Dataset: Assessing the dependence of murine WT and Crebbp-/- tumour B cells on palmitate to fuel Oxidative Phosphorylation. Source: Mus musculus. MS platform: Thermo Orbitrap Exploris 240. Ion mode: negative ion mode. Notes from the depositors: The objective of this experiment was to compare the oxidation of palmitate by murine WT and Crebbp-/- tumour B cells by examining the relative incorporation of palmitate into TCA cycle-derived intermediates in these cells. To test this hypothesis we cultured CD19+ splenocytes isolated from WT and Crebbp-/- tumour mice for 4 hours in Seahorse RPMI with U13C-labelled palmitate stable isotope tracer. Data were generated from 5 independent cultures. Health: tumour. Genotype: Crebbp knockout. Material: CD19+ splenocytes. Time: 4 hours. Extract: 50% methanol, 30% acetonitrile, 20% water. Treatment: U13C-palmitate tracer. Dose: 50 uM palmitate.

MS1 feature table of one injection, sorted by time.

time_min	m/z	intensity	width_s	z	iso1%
6.62	222.080	4.3e4	21	-	-
6.62	288.877	3.7e4	13	-	-
6.63	211.001	7.8e5	8	1	6
6.63	198.954	4.4e5	24	-	-
6.63	70.946	3.6e5	14	-	-
6.63	140.976	3.1e5	17	-	-
6.63	87.973	1.6e5	15	-	-
6.63	197.973	1.5e5	16	-	-
6.63	144.970	1.1e5	17	-	-
6.63	693.336	6.9e4	8	-	-
6.63	123.949	6.5e4	15	-	-
6.63	170.046	5.7e4	55	-	-
6.63	500.322	5.2e4	7	-	-
6.63	784.338	5.1e4	7	-	-
6.63	803.337	4.5e4	9	-	-
6.63	464.986	4.4e4	8	-	-
6.63	659.997	4.3e4	6	-	-
6.63	199.970	3.8e4	12	-	-
6.63	108.920	3.8e4	12	-	-
6.63	463.988	3.8e4	9	-	-
6.65	72.943	3.1e5	16	-	-
6.65	183.082	2.5e5	15	-	-
6.65	119.035	2.3e5	17	-	-
6.65	695.333	1.2e5	12	-	-
6.65	836.675	9.0e4	7	-	-
6.65	696.664	8.0e4	9	-	-
6.65	330.481	7.3e4	10	-	-
6.65	695.998	7.3e4	12	-	-
6.65	248.979	6.5e4	10	-	-
6.65	783.671	6.4e4	9	-	-
6.65	785.669	5.5e4	8	-	-
6.65	354.986	5.3e4	12	-	-
6.65	199.954	5.1e4	22	-	-
6.65	499.656	4.5e4	11	-	-
6.65	491.488	4.1e4	5	-	-
6.65	319.241	3.9e4	13	-	-
6.66	128.035	6.6e5	17	-	-
6.66	117.019	5.9e5	23	-	-
6.66	88.004	5.3e5	19	-	-
6.66	112.999	3.6e5	17	-	-
6.66	116.035	2.4e5	22	-	-
6.66	131.035	2.2e5	20	-	-
6.66	105.019	1.3e5	16	-	-
6.66	127.015	1.1e5	27	-	-
6.66	836.009	8.7e4	9	1	63
6.66	108.029	8.7e4	11	-	-
6.66	123.048	8.6e4	14	-	-
6.66	838.672	8.0e4	10	-	-
6.66	74.940	7.8e4	11	-	-
6.66	837.341	7.6e4	10	-	-
6.66	840.003	7.1e4	13	-	-
6.66	783.006	6.5e4	11	-	-
6.66	303.980	5.0e4	11	-	-
6.68	162.982	4.2e5	18	-	-
6.68	213.077	2.1e5	21	-	-
6.68	133.052	1.6e5	13	-	-
6.68	118.993	1.4e5	15	-	-
6.68	121.033	4.5e4	7	-	-
6.68	197.093	3.9e4	10	-	-
6.68	178.051	3.7e4	18	-	-
6.69	102.020	2.1e5	18	-	-
6.69	234.931	1.4e5	25	-	-
6.69	164.039	1.2e5	6	-	-
6.69	128.892	1.2e5	5	-	-
6.69	130.889	1.1e5	20	-	-
6.69	251.945	8.9e4	25	-	-
6.69	146.867	6.1e4	19	-	-
6.69	84.991	5.9e4	17	-	-
6.69	209.046	5.0e4	30	-	-
6.69	144.067	4.7e4	30	-	-
6.69	137.024	4.3e4	68	-	-
6.69	344.978	4.2e4	70	-	-
6.69	168.989	4.2e4	30	-	-
6.69	257.103	4.0e4	20	-	-
6.71	314.905	6.5e5	5	1	18
6.71	304.016	6.1e5	8	1	7
6.71	157.037	5.4e5	5	-	-
6.71	331.919	4.6e5	6	1	7
6.71	311.912	3.8e5	6	-	-
6.71	77.016	2.1e5	29	-	-
6.71	406.902	1.7e5	4	-	-
6.71	96.922	1.5e5	8	-	-
6.71	174.947	1.3e5	5	-	-
6.71	390.885	1.2e5	6	-	-
6.71	193.013	1.0e5	6	-	-
6.71	173.082	1.0e5	28	-	-
6.71	145.051	9.8e4	27	-	-
6.71	308.010	9.5e4	7	-	-
6.71	167.021	9.2e4	6	-	-
6.71	277.931	7.9e4	6	-	-
6.71	423.927	7.5e4	4	-	-
6.71	165.058	7.3e4	14	-	-
6.71	246.050	4.6e4	6	-	-
6.71	229.108	4.6e4	18	-	-
6.71	186.077	4.6e4	52	-	-
6.71	212.093	4.4e4	99	-	-
6.71	239.004	4.2e4	6	-	-
6.72	288.909	6.1e5	6	-	-
6.72	457.145	5.7e5	8	1	16
6.72	232.925	4.8e5	6	-	-
